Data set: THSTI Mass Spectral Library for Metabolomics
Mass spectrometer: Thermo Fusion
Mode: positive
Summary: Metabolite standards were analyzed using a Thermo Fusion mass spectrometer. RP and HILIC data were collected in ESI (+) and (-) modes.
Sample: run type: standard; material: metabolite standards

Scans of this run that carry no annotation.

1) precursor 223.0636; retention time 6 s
```
> (209.012,9999)
> (182.126,1389)
> (87.015,1378)
> (87.889,1369)
> (50.965,1316)
> (115.056,1297)
> (52.995,1249)
```

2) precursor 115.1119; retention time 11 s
```
> (91.058,9999)
> (96.996,1589)
> (95.017,1426)
> (90.948,1423)
> (108.959,751)
> (93.037,651)
> (81.001,651)
> (92.058,420)
```

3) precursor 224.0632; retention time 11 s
```
> (209.013,9999)
> (155.976,2384)
> (203.814,2347)
> (56.949,2127)
> (129.847,1985)
```

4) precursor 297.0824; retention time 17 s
```
> (283.030,9999)
> (267.000,4550)
> (265.021,968)
> (284.033,781)
> (236.105,608)
> (91.058,607)
> (202.871,601)
> (71.974,540)
> (265.004,488)
> (55.015,485)
```

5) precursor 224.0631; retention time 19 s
```
> (209.013,9999)
> (191.834,5068)
> (89.088,5058)
> (91.981,4736)
> (110.066,4680)
> (183.916,4550)
```

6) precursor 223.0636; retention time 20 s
```
> (209.014,9999)
> (117.862,1711)
> (210.877,1481)
> (69.977,1340)
```

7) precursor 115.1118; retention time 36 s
```
> (91.058,9999)
> (90.948,1611)
> (81.001,1107)
> (96.996,771)
> (95.017,550)
> (105.074,513)
> (78.046,455)
> (67.887,433)
```

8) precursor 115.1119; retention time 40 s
```
> (91.058,9999)
> (95.017,1892)
> (96.996,1399)
> (81.001,1038)
> (90.948,715)
```

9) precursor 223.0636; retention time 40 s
```
> (209.013,9999)
> (188.926,1705)
> (91.058,1521)
> (155.844,1472)
```

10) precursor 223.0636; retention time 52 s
```
> (209.012,9999)
> (58.074,1367)
> (59.961,1306)
> (53.026,1161)
> (60.914,1141)
```

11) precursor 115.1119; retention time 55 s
```
> (91.058,9999)
> (95.017,1998)
> (96.996,1832)
> (90.948,1770)
> (108.959,705)
> (81.001,694)
> (92.061,446)
```

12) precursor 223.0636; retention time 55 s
```
> (173.521,9999)
> (209.013,7475)
> (108.730,1428)
> (62.180,1227)
> (52.587,1185)
> (56.161,1172)
> (59.551,1159)
> (112.120,1088)
> (62.375,1084)
```

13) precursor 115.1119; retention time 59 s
```
> (91.058,9999)
> (96.996,2099)
> (81.001,2093)
> (90.949,2002)
> (95.016,952)
> (92.058,496)
> (108.127,447)
> (73.992,430)
```

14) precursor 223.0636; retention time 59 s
```
> (209.014,9999)
> (191.914,2213)
> (214.988,2197)
> (99.874,2060)
> (112.884,1910)
> (201.183,1857)
> (51.907,1669)
```

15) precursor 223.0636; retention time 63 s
```
> (209.012,9999)
> (173.520,7343)
> (91.058,1903)
> (114.594,1346)
> (214.237,1300)
> (175.244,1285)
> (124.248,1187)
```

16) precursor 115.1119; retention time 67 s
```
> (91.058,9999)
> (90.949,1520)
> (95.017,1251)
> (96.996,1068)
> (81.001,871)
> (92.058,461)
> (93.037,426)
```

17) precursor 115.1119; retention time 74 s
```
> (91.058,9999)
> (95.017,1908)
> (96.996,1462)
> (81.001,997)
> (90.948,800)
> (93.037,423)
```

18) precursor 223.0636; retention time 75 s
```
> (209.014,9999)
> (181.069,2214)
> (141.840,2087)
> (165.984,1860)
> (74.941,1742)
```

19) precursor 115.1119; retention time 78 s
```
> (91.058,9999)
> (96.996,1997)
> (90.949,1410)
> (95.017,1267)
> (81.001,676)
> (93.038,432)
```

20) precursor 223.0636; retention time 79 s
```
> (209.014,9999)
> (212.223,2057)
> (114.090,1897)
> (125.018,1769)
```

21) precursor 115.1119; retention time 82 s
```
> (91.058,9999)
> (90.948,1871)
> (95.017,1575)
> (81.001,727)
> (96.996,631)
```

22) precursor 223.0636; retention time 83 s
```
> (209.013,9999)
> (91.058,2387)
> (50.989,1846)
> (198.935,1838)
> (158.887,1686)
> (220.278,1587)
> (108.054,1548)
```

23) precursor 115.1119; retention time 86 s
```
> (91.058,9999)
> (81.001,1509)
> (90.949,1498)
> (96.996,1446)
> (95.017,641)
> (93.037,445)
```

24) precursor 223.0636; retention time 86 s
```
> (209.013,9999)
> (99.045,2036)
> (197.775,1971)
> (190.992,1925)
> (168.192,1904)
> (196.005,1891)
```

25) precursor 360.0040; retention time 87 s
```
> (136.040,9999)
> (207.970,2551)
> (341.996,1113)
> (135.032,767)
> (154.192,740)
> (295.991,735)
> (303.671,705)
> (205.067,681)
> (314.002,669)
> (61.965,603)
```

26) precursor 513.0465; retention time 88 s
```
> (341.993,9999)
> (136.040,6645)
> (341.972,1111)
> (343.000,651)
> (153.890,558)
> (271.836,523)
> (315.993,507)
> (111.965,493)
> (501.428,487)
> (244.781,473)
> (135.124,458)
```

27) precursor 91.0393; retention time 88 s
```
> (69.924,9999)
> (66.897,9119)
> (74.981,8804)
> (50.958,8183)
```

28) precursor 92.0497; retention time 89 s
```
> (92.050,9999)
> (64.053,3158)
```

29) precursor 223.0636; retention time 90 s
```
> (173.521,9999)
> (209.013,4807)
> (55.436,848)
> (59.559,796)
> (53.428,765)
> (85.350,702)
> (52.809,696)
> (56.289,668)
> (82.034,667)
> (100.908,642)
> (64.653,629)
```

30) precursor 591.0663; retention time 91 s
```
> (241.002,9999)
> (222.991,3779)
> (371.007,3064)
> (389.019,2514)
> (259.013,1935)
```

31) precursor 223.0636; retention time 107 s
```
> (209.012,9999)
> (91.058,1593)
> (86.002,1278)
> (138.121,1175)
> (85.917,1141)
> (51.988,1138)
> (117.133,1086)
```

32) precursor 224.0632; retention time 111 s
```
> (209.012,9999)
> (205.239,7157)
> (93.000,6938)
> (58.986,6215)
> (103.012,6147)
```

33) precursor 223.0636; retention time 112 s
```
> (209.012,9999)
> (145.863,1531)
> (57.025,1450)
> (64.952,1315)
```

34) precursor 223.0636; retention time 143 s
```
> (209.013,9999)
> (173.519,5556)
> (173.528,3071)
> (194.725,1468)
> (80.773,1433)
> (91.058,1385)
> (70.435,1363)
> (54.163,1341)
> (163.352,1327)
> (95.179,1324)
> (78.852,1318)
> (81.399,1285)
> (149.819,1249)
> (92.539,1242)
> (95.284,1241)
> (57.443,1140)
> (53.813,1119)
```

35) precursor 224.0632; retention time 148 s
```
> (209.013,9999)
> (114.122,2527)
> (220.188,2054)
> (92.086,2041)
> (129.899,2020)
> (155.976,1954)
> (144.963,1858)
```

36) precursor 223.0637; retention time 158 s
```
> (209.012,9999)
> (207.033,1518)
> (83.107,1127)
> (87.891,1017)
```

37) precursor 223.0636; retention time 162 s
```
> (209.012,9999)
> (171.185,1318)
> (55.004,1283)
> (183.831,1220)
```

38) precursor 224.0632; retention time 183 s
```
> (209.013,9999)
> (64.953,5307)
> (108.845,4475)
> (192.230,4311)
> (67.925,4270)
> (91.058,4187)
```

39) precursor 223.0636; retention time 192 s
```
> (209.012,9999)
> (191.059,1503)
> (52.907,1407)
> (91.058,1405)
> (50.908,1266)
> (180.811,1171)
> (66.028,1097)
> (68.042,1094)
> (81.999,1050)
```

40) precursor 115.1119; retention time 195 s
```
> (91.058,9999)
> (96.996,2029)
> (90.949,1462)
> (95.017,1235)
> (81.001,1154)
> (108.959,597)
```

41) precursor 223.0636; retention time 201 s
```
> (209.013,9999)
> (194.968,2032)
> (83.977,2003)
> (52.932,1864)
> (85.937,1723)
> (209.003,1660)
> (104.066,1543)
```

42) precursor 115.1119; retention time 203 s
```
> (91.058,9999)
> (81.001,1512)
> (90.949,1467)
> (95.017,1273)
> (96.996,1089)
> (92.057,677)
> (108.959,651)
> (93.037,584)
```

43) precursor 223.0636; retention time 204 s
```
> (209.013,9999)
> (189.869,2010)
> (172.970,1867)
> (145.181,1854)
> (219.098,1810)
> (108.115,1680)
> (101.860,1620)
```

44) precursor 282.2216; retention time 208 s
```
> (282.222,9999)
> (173.524,4843)
> (134.098,3769)
> (212.093,763)
> (165.344,722)
> (154.339,719)
> (76.682,660)
> (55.201,659)
> (77.361,654)
> (178.606,654)
> (225.628,649)
> (89.436,637)
> (66.566,630)
> (66.645,607)
> (81.699,590)
> (77.312,540)
```

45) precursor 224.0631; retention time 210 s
```
> (209.013,9999)
> (91.058,6913)
> (59.943,5522)
> (169.188,5170)
```

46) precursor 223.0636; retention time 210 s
```
> (209.012,9999)
> (90.102,1406)
> (54.083,1255)
> (91.058,1178)
```

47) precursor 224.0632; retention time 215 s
```
> (209.013,9999)
> (150.117,5205)
> (95.070,4804)
> (166.829,4707)
> (120.076,4572)
> (58.965,4543)
> (109.923,4267)
```

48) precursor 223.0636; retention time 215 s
```
> (91.058,9999)
> (91.055,6445)
> (73.960,6391)
> (139.851,5956)
> (78.902,5898)
```

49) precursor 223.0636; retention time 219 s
```
> (91.058,9999)
> (92.074,5912)
> (59.988,5576)
> (83.046,5556)
> (147.006,5473)
```

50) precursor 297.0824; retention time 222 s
```
> (283.031,9999)
> (267.001,3020)
> (265.022,779)
> (91.058,718)
```

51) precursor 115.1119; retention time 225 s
```
> (91.058,9999)
> (90.948,2173)
> (81.001,853)
> (96.996,700)
> (95.017,681)
> (93.037,495)
```

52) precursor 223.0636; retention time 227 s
```
> (209.013,9999)
> (215.142,1918)
> (131.827,1916)
> (53.077,1820)
> (201.940,1667)
```

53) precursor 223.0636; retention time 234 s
```
> (209.013,9999)
> (125.965,2641)
> (109.122,2634)
> (104.950,2376)
```

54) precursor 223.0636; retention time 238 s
```
> (209.013,9999)
> (57.049,2822)
> (91.058,2496)
> (56.024,2439)
> (166.913,2405)
> (64.037,2268)
```

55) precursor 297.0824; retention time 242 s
```
> (283.031,9999)
> (173.522,3125)
> (267.001,3059)
> (60.165,712)
> (137.693,696)
> (62.096,694)
> (119.017,635)
> (68.281,611)
> (84.341,599)
> (225.434,594)
> (141.537,593)
> (150.498,593)
> (67.780,591)
> (69.560,584)
> (185.636,573)
> (65.826,561)
> (75.264,554)
> (104.182,548)
> (172.766,547)
```

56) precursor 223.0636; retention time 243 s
```
> (173.524,9999)
> (209.013,5522)
> (188.803,1595)
> (60.072,1578)
> (56.701,1459)
> (60.215,1390)
> (55.445,1285)
> (57.292,1246)
```

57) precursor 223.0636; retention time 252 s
```
> (91.058,9999)
> (197.964,6972)
> (65.066,6103)
> (140.929,5771)
> (63.908,5517)
> (61.074,5444)
> (52.999,5146)
```

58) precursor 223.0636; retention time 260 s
```
> (209.013,9999)
> (84.973,2291)
> (61.975,1937)
```

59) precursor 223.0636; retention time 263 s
```
> (91.058,9999)
> (209.012,7817)
> (130.153,7450)
> (133.123,6459)
> (178.188,6420)
> (74.027,6108)
> (102.062,5981)
> (127.083,5820)
> (149.136,5698)
```

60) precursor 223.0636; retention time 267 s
```
> (209.013,9999)
> (93.026,2478)
> (150.900,2392)
> (155.887,2214)
> (71.089,2170)
> (129.128,1878)
> (102.949,1781)
```

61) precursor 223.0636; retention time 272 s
```
> (209.013,9999)
> (63.025,6332)
> (194.825,6166)
> (165.084,5878)
> (126.002,5761)
> (163.067,5331)
> (80.952,5317)
```

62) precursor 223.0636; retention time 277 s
```
> (209.012,9999)
> (120.045,9921)
> (194.014,7826)
> (212.024,7807)
> (156.900,4646)
> (70.901,4416)
> (83.057,4350)
```

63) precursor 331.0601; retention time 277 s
```
> (212.023,9999)
> (120.045,4545)
> (194.013,2981)
> (230.033,1622)
> (121.049,480)
```
